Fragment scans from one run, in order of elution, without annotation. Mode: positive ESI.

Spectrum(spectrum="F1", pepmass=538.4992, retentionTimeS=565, mzs=[145.9779,150.9636,208.9257,215.1303,288.9505,337.8464,339.9825,341.9450,347.8181,356.3139,368.9839,395.4725,396.0013,398.0516,423.8257,448.9479,451.4917,460.8377], intensities=[74,79,95,74,95,84,95,87,84,100,92,84,77,82,77,90,85,82])

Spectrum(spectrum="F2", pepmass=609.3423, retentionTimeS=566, mzs=[179.0005,217.9419,224.1380,316.8482,358.8053,373.8360,379.9331,413.7412,462.7324,468.8664,475.2837,494.5450,495.5014,502.2629,561.7576,565.9780,602.0764,607.8382], intensities=[83,63,60,83,79,71,63,83,60,87,100,78,86,70,67,62,71,67])

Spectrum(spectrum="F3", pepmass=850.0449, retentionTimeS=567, mzs=[194.0815,411.7639,471.9917,474.9236,507.0739,544.9688,562.7581,565.9661,589.8471,626.2987,660.1561,675.9689,675.9804,699.0557,711.0999,747.4521,807.9973,809.0155], intensities=[12,11,10,12,14,11,11,11,13,10,11,20,13,11,11,11,100,30])

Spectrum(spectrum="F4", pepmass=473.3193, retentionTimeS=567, mzs=[98.9138,148.9968,150.0123,152.0080,160.9999,162.0015,186.0044,200.0626,201.0655,202.0595,253.0824,260.0287,267.1154,383.4677,393.2653,413.7574,427.3074,473.3231], intensities=[29,34,32,26,27,31,29,45,37,63,29,26,38,28,30,28,28,100])

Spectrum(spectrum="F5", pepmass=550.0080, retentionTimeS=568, mzs=[95.0081,106.1211,106.9223,113.9662,115.9596,117.9590,133.9712,160.9949,166.9456,184.9527,188.9557,236.9653,256.9696,293.8873,318.9100,339.3920,397.9644,506.1646], intensities=[13,16,13,21,100,15,13,13,13,14,14,13,14,13,13,13,13,13])

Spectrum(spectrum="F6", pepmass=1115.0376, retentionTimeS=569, mzs=[160.9697,176.0253,191.9248,193.0846,194.0347,196.0335,199.0989,204.0325,226.9507,274.1541,535.9188,546.9919,604.2518,662.9155,694.5114,762.0239,762.4415,1011.8802], intensities=[14,13,13,12,100,28,15,11,15,15,11,11,11,13,13,16,11,12])

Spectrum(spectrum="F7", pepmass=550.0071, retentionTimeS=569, mzs=[115.9600,117.9612,133.9714,149.1403,149.9532,166.9376,229.0002,250.9088,311.9398,321.9407,416.9823,452.9717,459.0707,463.3793,471.1102,510.8862,543.9426,545.0201], intensities=[100,41,67,29,32,45,27,34,27,34,29,30,29,28,27,27,27,30])

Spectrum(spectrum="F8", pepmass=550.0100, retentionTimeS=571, mzs=[115.9591,116.9646,117.9604,118.9601,125.9628,133.9697,137.9865,166.9447,216.9498,232.9242,319.9260,321.9304,337.9450,366.9641,423.2890,433.9359,445.1520,453.9517], intensities=[100,22,18,12,14,20,14,19,20,13,15,14,13,14,13,20,13,20])

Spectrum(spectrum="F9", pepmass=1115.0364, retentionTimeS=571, mzs=[152.9855,162.9859,168.8953,194.0369,194.1064,196.0341,197.0372,475.9737,529.2905,531.5182,638.6718,835.2878,922.9947,927.5898,939.5881,987.3076,1054.7169,1073.9169], intensities=[12,12,12,100,16,42,15,28,12,18,14,15,14,15,16,12,13,12])

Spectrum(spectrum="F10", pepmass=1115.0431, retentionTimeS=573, mzs=[140.0657,176.0041,194.0356,194.0676,195.0299,195.0976,196.0343,197.0289,208.0176,311.2683,362.1571,426.2548,533.7093,755.6364,778.1732,795.2159,854.4072,871.4087], intensities=[15,12,100,12,16,13,39,14,14,14,14,14,18,15,14,12,14,14])

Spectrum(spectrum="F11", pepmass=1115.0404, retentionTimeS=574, mzs=[148.9799,193.0182,194.0338,195.0349,196.0328,197.0401,251.1327,311.2614,382.8328,523.9425,561.4889,577.9970,605.8036,806.5770,875.8505,881.2720,887.8484,899.5698], intensities=[13,11,100,11,25,17,13,10,10,12,14,10,11,11,10,12,10,10])

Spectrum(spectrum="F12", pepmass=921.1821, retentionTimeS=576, mzs=[321.9284,341.9373,342.9321,411.9451,431.9407,433.9386,453.9466,454.9245,543.9553,545.9561,563.9692,565.9635,566.9545,657.9733,677.9780,678.9742,789.9894,790.9880], intensities=[21,9,11,9,10,14,19,14,15,20,9,36,8,16,73,13,100,20])

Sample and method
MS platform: maXis
Study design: A library of known pharmacologically active compounds was pooled by plate row and analysed by LC-MS/MS to build reference spectra for a spectral library. Each run holds a pool of compounds from one library stock plate, with no biological comparison.
Preparation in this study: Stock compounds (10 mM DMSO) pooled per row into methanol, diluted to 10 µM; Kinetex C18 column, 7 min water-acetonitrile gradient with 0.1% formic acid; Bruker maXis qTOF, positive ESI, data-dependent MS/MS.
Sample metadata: run type: standard; extract: methanol; dose: 10 µM
Study: NIH Pharmacologically Active Library
